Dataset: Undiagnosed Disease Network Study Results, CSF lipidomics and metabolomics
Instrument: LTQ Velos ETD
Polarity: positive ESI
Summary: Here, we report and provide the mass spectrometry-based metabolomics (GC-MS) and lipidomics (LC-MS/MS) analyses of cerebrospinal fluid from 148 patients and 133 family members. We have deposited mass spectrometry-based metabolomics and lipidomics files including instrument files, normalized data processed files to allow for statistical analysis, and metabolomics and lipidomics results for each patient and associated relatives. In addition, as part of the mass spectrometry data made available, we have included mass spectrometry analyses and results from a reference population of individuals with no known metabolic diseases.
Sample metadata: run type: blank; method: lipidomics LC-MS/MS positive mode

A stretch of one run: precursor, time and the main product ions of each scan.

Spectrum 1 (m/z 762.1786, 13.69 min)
(534.970, 100)  (149.045, 51)  (221.084, 33)  (460.952, 31)
(400.985, 25)  (147.066, 25)  (281.051, 11)  (355.070, 10)
(239.095, 8)  (225.043, 7)  (418.995, 6)  (415.037, 6)
(299.062, 6)  (341.018, 5)  (285.009, 5)  (207.032, 5)
(326.966, 4)

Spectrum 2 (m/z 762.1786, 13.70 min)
(727.099, 100)  (711.042, 31)  (726.414, 16)  (727.760, 4)

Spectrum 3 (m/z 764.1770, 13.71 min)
(536.968, 100)  (149.045, 48)  (221.085, 38)  (462.951, 25)
(534.973, 25)  (147.066, 24)  (535.973, 19)  (402.984, 17)
(400.982, 14)  (485.797, 13)  (453.526, 12)  (139.115, 12)
(122.899, 12)  (124.911, 12)  (470.479, 12)  (334.903, 12)
(155.908, 10)  (200.100, 10)

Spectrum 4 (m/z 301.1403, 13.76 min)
(240.234, 100)  (241.167, 21)  (283.226, 21)  (245.207, 17)
(273.181, 8)  (282.300, 7)  (189.098, 6)  (243.000, 6)
(235.217, 4)

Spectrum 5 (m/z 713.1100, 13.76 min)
(536.968, 100)  (149.045, 57)  (221.084, 35)  (462.949, 33)
(147.066, 31)  (402.983, 25)  (535.971, 23)  (534.971, 22)
(460.951, 14)  (400.984, 14)  (223.082, 11)  (281.052, 11)
(401.986, 9)  (222.084, 9)  (151.042, 9)  (461.951, 7)
(239.094, 7)  (207.031, 5)  (150.043, 5)  (225.045, 4)

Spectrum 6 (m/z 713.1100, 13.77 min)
(625.025, 100)  (550.982, 30)  (491.048, 24)  (221.089, 14)
(624.123, 14)  (488.997, 11)  (467.469, 10)  (622.958, 9)
(550.119, 9)  (490.048, 9)  (549.043, 8)  (417.016, 5)
(223.068, 5)  (537.020, 5)  (415.091, 4)  (403.053, 4)
(281.139, 4)

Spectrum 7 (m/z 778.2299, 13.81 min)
(743.078, 100)  (505.110, 31)  (447.102, 13)  (371.114, 12)
(373.151, 12)  (431.147, 9)  (372.178, 9)  (503.141, 8)
(504.069, 8)  (429.013, 7)  (446.162, 7)  (445.176, 6)
(357.086, 6)  (430.070, 6)  (281.086, 6)  (521.198, 5)
(355.050, 5)  (741.764, 5)  (283.103, 5)  (389.411, 5)

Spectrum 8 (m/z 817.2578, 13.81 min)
(757.360, 100)  (799.550, 90)  (800.604, 78)  (798.776, 43)
(356.787, 41)  (759.561, 28)  (684.907, 27)  (500.490, 21)
(424.902, 21)  (267.095, 19)  (734.999, 19)  (441.418, 18)
(579.009, 17)  (736.908, 15)  (593.832, 14)  (535.597, 14)
(433.347, 14)  (787.409, 13)  (729.194, 13)  (283.047, 12)
(446.014, 11)  (701.164, 11)

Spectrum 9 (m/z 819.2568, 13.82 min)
(375.036, 100)  (801.447, 91)  (733.991, 71)  (721.296, 31)
(499.069, 28)  (758.928, 24)  (759.642, 22)  (749.313, 20)
(231.026, 20)  (493.097, 18)  (760.957, 17)  (597.133, 13)
(474.284, 8)  (774.805, 6)  (571.221, 5)  (742.088, 5)

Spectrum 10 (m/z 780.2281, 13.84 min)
(745.111, 100)  (507.096, 21)  (505.158, 19)  (373.048, 17)
(447.105, 16)  (431.084, 12)  (744.045, 11)  (506.175, 10)
(357.039, 10)  (449.124, 9)  (448.079, 8)  (521.093, 8)
(283.052, 7)  (281.027, 7)  (433.160, 7)  (372.143, 6)
(299.079, 6)  (432.102, 6)  (374.068, 6)  (375.107, 5)
(523.148, 5)  (358.912, 5)

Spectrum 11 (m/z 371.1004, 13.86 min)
(285.009, 100)  (355.070, 98)  (266.999, 92)  (281.051, 14)
(149.045, 7)  (299.061, 6)  (268.978, 6)

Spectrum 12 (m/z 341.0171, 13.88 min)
(324.932, 100)  (325.980, 49)  (323.190, 10)  (326.997, 6)
(305.279, 5)

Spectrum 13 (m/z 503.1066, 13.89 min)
(281.051, 100)  (149.045, 73)  (299.062, 46)  (415.037, 44)
(147.066, 36)  (326.966, 32)  (221.084, 24)  (344.977, 24)
(341.018, 23)  (359.028, 10)  (167.055, 7)

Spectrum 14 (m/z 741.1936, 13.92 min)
(503.156, 100)  (281.095, 49)  (429.027, 43)  (299.085, 13)
(355.161, 11)  (725.167, 10)  (502.488, 8)  (519.298, 7)
(341.007, 6)  (723.539, 5)

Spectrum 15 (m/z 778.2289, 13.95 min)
(743.057, 100)  (505.116, 30)  (371.014, 13)  (431.112, 12)
(521.093, 10)  (373.221, 9)  (447.115, 9)  (445.138, 8)
(504.119, 7)  (429.105, 7)  (502.996, 7)  (372.160, 7)
(297.157, 6)  (281.072, 6)  (283.068, 6)  (446.163, 6)
(355.091, 5)  (741.051, 5)  (430.273, 5)  (357.069, 4)

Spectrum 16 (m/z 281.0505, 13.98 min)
(206.993, 100)  (263.242, 81)  (255.034, 28)  (265.014, 23)
(193.070, 14)  (239.182, 13)  (133.018, 10)  (269.049, 9)
(245.013, 7)  (180.145, 6)  (149.011, 6)  (252.964, 6)
(266.831, 6)  (163.156, 5)  (150.940, 5)  (221.000, 4)

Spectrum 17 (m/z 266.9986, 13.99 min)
(266.999, 100)  (250.968, 4)

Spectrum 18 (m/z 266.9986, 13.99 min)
(248.281, 100)  (169.157, 88)  (126.165, 65)  (176.091, 56)
(249.201, 48)  (252.113, 31)  (145.014, 28)  (165.182, 27)
(207.167, 21)  (177.178, 20)  (256.940, 19)  (189.169, 10)
(185.084, 10)  (241.113, 9)  (239.111, 8)

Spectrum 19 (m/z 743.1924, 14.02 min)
(505.113, 100)  (727.322, 64)  (684.705, 40)  (658.247, 37)
(707.685, 34)  (659.137, 31)  (281.127, 28)  (725.609, 28)
(653.308, 26)  (431.077, 25)  (503.189, 24)  (504.281, 21)
(683.236, 17)  (638.911, 16)  (311.355, 15)  (611.657, 13)
(726.626, 12)  (342.990, 12)  (708.579, 11)  (429.163, 10)
(374.116, 10)  (622.305, 10)

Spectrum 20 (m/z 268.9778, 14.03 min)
(268.978, 100)  (248.978, 1)  (91.028, 1)  (221.141, 1)
(232.915, 1)  (239.763, 1)  (102.006, 1)  (127.935, 1)

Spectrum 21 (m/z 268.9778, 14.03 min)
(251.091, 100)  (233.253, 19)  (205.087, 18)  (211.042, 16)
(129.099, 13)  (223.269, 9)  (241.180, 7)  (123.116, 5)

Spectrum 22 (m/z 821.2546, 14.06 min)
(804.412, 100)  (785.400, 53)  (792.827, 41)  (735.839, 41)
(798.364, 38)  (375.099, 33)  (736.932, 27)  (651.175, 24)
(561.341, 22)  (761.344, 21)  (439.210, 20)  (762.968, 19)
(748.005, 18)  (762.309, 18)  (717.713, 18)  (813.088, 10)
(802.738, 10)  (805.045, 9)  (703.527, 9)  (451.094, 8)
(705.257, 8)  (376.937, 8)

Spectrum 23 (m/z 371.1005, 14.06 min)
(285.009, 100)  (266.999, 92)  (355.070, 89)  (281.051, 14)
(299.061, 6)  (149.044, 5)

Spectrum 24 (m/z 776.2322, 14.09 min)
(741.166, 100)  (503.043, 49)  (371.061, 33)  (429.005, 32)
(445.028, 30)  (740.549, 23)  (519.078, 18)  (280.934, 18)
(355.087, 13)  (739.680, 12)  (389.091, 10)  (296.997, 8)
(299.035, 7)

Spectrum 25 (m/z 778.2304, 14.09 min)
(743.120, 100)  (505.179, 29)  (504.199, 16)  (447.090, 12)
(431.151, 11)  (355.167, 11)  (371.118, 10)  (357.142, 10)
(521.197, 10)  (503.153, 9)  (741.743, 9)  (282.116, 9)
(445.095, 8)  (727.184, 7)  (429.265, 7)  (283.054, 7)
(281.013, 7)  (373.138, 7)  (372.192, 7)  (389.256, 6)
(356.105, 6)  (446.262, 5)

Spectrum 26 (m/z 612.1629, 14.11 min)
(149.045, 100)  (147.066, 51)  (400.984, 47)  (475.003, 30)
(281.051, 25)  (355.070, 25)  (341.017, 17)  (221.084, 15)
(223.063, 13)  (299.061, 13)  (167.055, 9)  (418.995, 9)
(458.974, 8)  (359.029, 5)

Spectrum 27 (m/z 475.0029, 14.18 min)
(458.981, 100)  (459.891, 41)  (457.444, 13)  (417.056, 12)
(414.376, 8)  (363.255, 7)  (415.319, 7)  (419.347, 6)
(401.378, 6)  (317.161, 5)

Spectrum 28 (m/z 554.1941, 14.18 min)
(373.079, 100)  (447.090, 50)  (371.086, 30)  (372.116, 26)
(445.118, 8)  (446.110, 8)  (537.158, 6)  (221.049, 5)

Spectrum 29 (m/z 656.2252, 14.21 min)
(355.070, 100)  (281.051, 24)  (341.017, 17)  (285.009, 16)
(223.063, 12)  (299.062, 11)  (266.999, 9)  (221.086, 8)
(359.029, 7)  (400.987, 5)  (149.045, 5)  (371.101, 5)
(429.085, 5)

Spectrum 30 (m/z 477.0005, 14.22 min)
(459.361, 100)  (460.105, 56)  (460.982, 41)  (461.948, 18)
(357.210, 14)  (391.951, 10)  (418.513, 8)  (384.931, 7)
(440.817, 7)  (458.399, 6)  (337.272, 5)  (469.020, 5)
(449.426, 5)  (444.083, 4)  (435.016, 4)  (326.294, 4)
(279.095, 4)

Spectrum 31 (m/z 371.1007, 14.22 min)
(285.010, 100)  (355.070, 89)  (266.999, 82)  (281.051, 12)
(149.045, 6)  (268.979, 5)  (299.061, 5)

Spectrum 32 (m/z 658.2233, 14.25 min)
(595.100, 100)  (594.362, 15)  (357.106, 14)  (373.072, 14)
(447.071, 10)  (356.124, 7)  (355.033, 7)  (371.150, 7)
(372.132, 5)  (623.154, 5)  (579.160, 5)  (445.118, 4)
(641.380, 4)

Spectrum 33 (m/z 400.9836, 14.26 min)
(386.000, 100)  (300.119, 86)  (383.216, 54)  (343.170, 51)
(299.186, 41)  (301.080, 20)  (365.355, 18)  (199.192, 15)
(312.375, 15)  (382.332, 14)  (256.108, 13)  (327.165, 12)
(384.390, 12)  (283.115, 11)  (341.083, 10)  (357.069, 10)
(316.034, 9)  (328.226, 8)  (288.829, 8)  (284.717, 7)
(345.094, 7)  (207.177, 6)

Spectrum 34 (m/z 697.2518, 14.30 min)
(639.126, 100)  (679.425, 72)  (680.443, 72)  (637.221, 70)
(612.811, 70)  (634.052, 50)  (611.830, 50)  (609.061, 44)
(635.111, 41)  (615.079, 36)  (638.134, 34)  (653.456, 34)
(474.945, 32)  (535.132, 32)  (639.937, 32)  (678.736, 27)
(549.512, 22)  (579.092, 19)  (577.269, 18)  (677.849, 18)
(581.347, 16)  (610.140, 15)

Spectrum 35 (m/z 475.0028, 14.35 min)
(475.004, 100)  (458.972, 11)  (357.154, 4)  (267.264, 3)
(260.077, 3)  (275.144, 3)  (271.334, 3)  (103.901, 3)
(248.041, 3)  (409.023, 2)  (357.362, 2)  (463.960, 2)
(99.858, 2)  (301.019, 2)  (345.094, 2)

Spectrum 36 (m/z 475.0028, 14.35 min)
(457.114, 100)  (459.904, 95)  (439.333, 88)  (415.045, 82)
(459.101, 80)  (418.138, 53)  (417.068, 50)  (379.702, 48)
(267.161, 39)  (389.784, 37)  (290.902, 36)  (419.222, 36)
(458.060, 34)  (416.020, 30)  (270.916, 30)  (401.016, 29)
(405.811, 28)  (351.217, 27)  (284.259, 23)  (115.157, 19)
(317.260, 18)  (395.046, 17)

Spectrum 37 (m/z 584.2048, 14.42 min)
(237.079, 100)  (239.076, 56)  (238.080, 33)  (313.096, 7)
(311.098, 6)

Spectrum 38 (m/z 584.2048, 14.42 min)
(535.074, 100)  (534.314, 25)  (237.050, 21)  (239.022, 13)
(238.043, 9)  (373.009, 5)

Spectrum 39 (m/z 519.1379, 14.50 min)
(281.051, 100)  (299.061, 40)  (149.045, 38)  (147.066, 23)
(415.035, 18)  (344.976, 15)  (326.965, 13)  (221.084, 11)
(341.018, 11)  (359.027, 7)  (223.064, 6)

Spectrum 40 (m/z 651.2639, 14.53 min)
(566.024, 100)  (633.124, 57)  (593.122, 49)  (567.025, 48)
(591.201, 28)  (569.272, 25)  (634.521, 22)  (592.375, 19)
(607.960, 13)  (534.825, 12)  (594.290, 11)  (429.168, 11)
(642.459, 11)  (531.345, 9)  (563.058, 9)  (617.478, 9)
(561.505, 8)  (508.879, 7)  (589.888, 7)  (507.871, 7)
(491.088, 7)  (607.039, 7)

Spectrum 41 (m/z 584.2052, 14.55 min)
(237.079, 100)  (239.076, 57)  (238.080, 33)  (313.096, 6)
(311.098, 5)

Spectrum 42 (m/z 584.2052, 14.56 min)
(535.129, 100)  (237.057, 17)  (239.041, 12)  (534.064, 7)
(238.131, 6)

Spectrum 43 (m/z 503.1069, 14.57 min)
(281.051, 100)  (149.045, 82)  (415.037, 49)  (299.062, 44)
(147.066, 41)  (326.966, 35)  (344.976, 28)  (221.084, 28)
(341.017, 25)  (359.028, 11)  (167.055, 6)  (239.095, 5)

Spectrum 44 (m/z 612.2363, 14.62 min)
(595.258, 100)  (521.112, 88)  (526.929, 27)  (563.054, 25)
(579.101, 22)  (281.083, 13)  (520.186, 11)  (594.408, 10)
(474.987, 10)  (575.904, 9)  (524.457, 8)  (474.272, 8)
(355.356, 8)  (357.117, 7)  (299.139, 7)  (528.095, 6)
(551.873, 6)  (554.187, 5)  (384.843, 5)  (296.867, 5)
(556.338, 4)

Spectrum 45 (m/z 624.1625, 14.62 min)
(223.064, 100)  (281.051, 86)  (367.070, 68)  (299.062, 36)
(355.070, 34)  (225.043, 17)  (266.999, 13)  (285.009, 13)
(297.081, 12)  (293.053, 12)  (149.045, 9)  (207.032, 8)
(311.061, 6)  (199.226, 6)  (489.132, 6)  (114.861, 6)
(110.146, 5)  (95.875, 5)  (529.431, 5)  (99.998, 5)
(150.996, 5)  (368.146, 5)

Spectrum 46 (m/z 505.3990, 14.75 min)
(496.823, 100)  (487.372, 47)  (488.242, 47)  (420.902, 38)
(446.040, 37)  (447.136, 36)  (445.053, 32)  (281.056, 21)
(221.111, 20)  (497.429, 20)  (385.244, 20)  (469.172, 19)
(283.088, 18)  (447.952, 16)  (388.926, 16)  (489.072, 15)
(417.141, 15)  (462.000, 13)  (386.284, 13)  (311.307, 12)
(420.001, 10)  (371.250, 10)

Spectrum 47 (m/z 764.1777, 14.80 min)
(747.055, 100)  (729.071, 13)  (657.170, 9)  (745.577, 8)
(747.865, 4)

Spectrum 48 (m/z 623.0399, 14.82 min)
(534.970, 100)  (149.045, 22)  (147.066, 11)  (400.984, 10)
(460.951, 8)  (623.040, 6)  (221.084, 5)

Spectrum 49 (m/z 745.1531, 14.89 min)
(655.056, 100)  (727.243, 77)  (623.016, 43)  (711.137, 38)
(726.625, 20)  (697.140, 10)  (685.528, 7)  (565.052, 7)
(728.452, 7)  (609.056, 7)  (535.026, 6)  (687.326, 5)
(710.288, 5)  (711.760, 4)  (660.490, 4)

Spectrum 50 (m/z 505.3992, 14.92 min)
(496.771, 100)  (488.276, 67)  (487.362, 45)  (447.041, 44)
(420.942, 37)  (419.763, 35)  (445.138, 30)  (497.399, 20)
(417.174, 20)  (448.081, 19)  (280.942, 18)  (489.130, 16)
(446.042, 15)  (281.997, 15)  (385.076, 13)  (469.329, 13)
(470.155, 13)  (299.005, 13)  (387.127, 12)  (491.042, 12)
(283.087, 12)  (378.392, 11)

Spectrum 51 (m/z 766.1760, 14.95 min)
(133.087, 100)  (538.964, 97)  (212.763, 85)  (608.571, 83)
(473.970, 82)  (233.759, 80)  (138.057, 80)  (717.637, 77)
(291.233, 73)  (172.961, 73)  (618.265, 72)  (168.133, 70)
(403.435, 67)

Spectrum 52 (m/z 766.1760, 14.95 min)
(749.199, 100)  (731.184, 48)  (747.877, 11)  (730.340, 6)
(715.258, 5)  (659.213, 5)

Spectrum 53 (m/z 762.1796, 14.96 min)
(534.970, 100)  (400.985, 89)  (149.045, 63)  (460.952, 33)
(475.003, 32)  (355.070, 31)  (147.066, 30)  (281.051, 28)
(221.084, 23)  (415.037, 21)  (223.064, 19)  (418.995, 18)
(489.057, 17)  (341.018, 13)  (299.062, 12)  (225.043, 10)
(326.966, 9)  (285.010, 8)  (359.028, 7)  (549.023, 7)
(239.096, 6)  (266.998, 6)

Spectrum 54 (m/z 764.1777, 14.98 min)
(729.103, 100)  (747.185, 54)  (746.517, 16)  (581.188, 9)
(657.113, 8)  (507.119, 6)  (745.707, 6)  (713.223, 5)

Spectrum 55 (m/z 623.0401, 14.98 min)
(534.970, 100)  (149.045, 26)  (147.065, 13)  (400.984, 9)
(460.950, 6)  (221.084, 5)

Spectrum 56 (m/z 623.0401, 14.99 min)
(534.949, 100)  (400.874, 13)  (563.223, 12)  (565.042, 9)
(605.279, 8)  (460.999, 8)  (614.960, 7)  (537.873, 4)

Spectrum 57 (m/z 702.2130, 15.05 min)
(355.070, 100)  (341.018, 56)  (281.051, 42)  (223.064, 33)
(359.029, 29)  (445.084, 25)  (415.037, 22)  (285.009, 22)
(371.066, 20)  (149.045, 17)  (299.062, 17)  (266.999, 16)
(460.952, 14)  (429.088, 13)  (221.085, 12)  (519.102, 12)
(163.060, 10)  (225.043, 10)  (147.066, 7)  (237.079, 7)
(475.005, 6)  (207.032, 6)

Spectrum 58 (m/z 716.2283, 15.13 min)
(355.070, 100)  (237.079, 63)  (341.018, 53)  (281.051, 30)
(359.029, 27)  (285.010, 19)  (266.999, 17)  (429.089, 16)
(299.062, 14)  (223.064, 13)  (149.045, 9)  (225.043, 6)
(221.084, 6)  (371.100, 5)  (147.065, 4)

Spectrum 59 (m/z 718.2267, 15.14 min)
(357.067, 100)  (237.079, 98)  (355.070, 89)  (343.015, 60)
(356.070, 53)  (341.017, 51)  (281.051, 40)  (239.076, 36)
(342.018, 33)  (361.026, 28)  (238.080, 23)  (285.009, 23)
(359.029, 23)  (431.087, 21)  (149.045, 19)  (266.999, 19)
(223.063, 18)  (283.048, 18)  (299.061, 17)  (287.007, 15)
(360.028, 15)  (282.052, 13)

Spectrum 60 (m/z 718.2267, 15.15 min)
(669.039, 100)  (431.066, 47)  (683.153, 46)  (447.118, 26)
(429.081, 22)  (430.116, 17)  (445.097, 12)  (653.063, 12)
(373.081, 12)  (446.157, 11)  (357.057, 10)  (371.126, 10)
(355.091, 7)  (372.119, 6)  (521.108, 5)  (281.021, 4)
(297.052, 4)
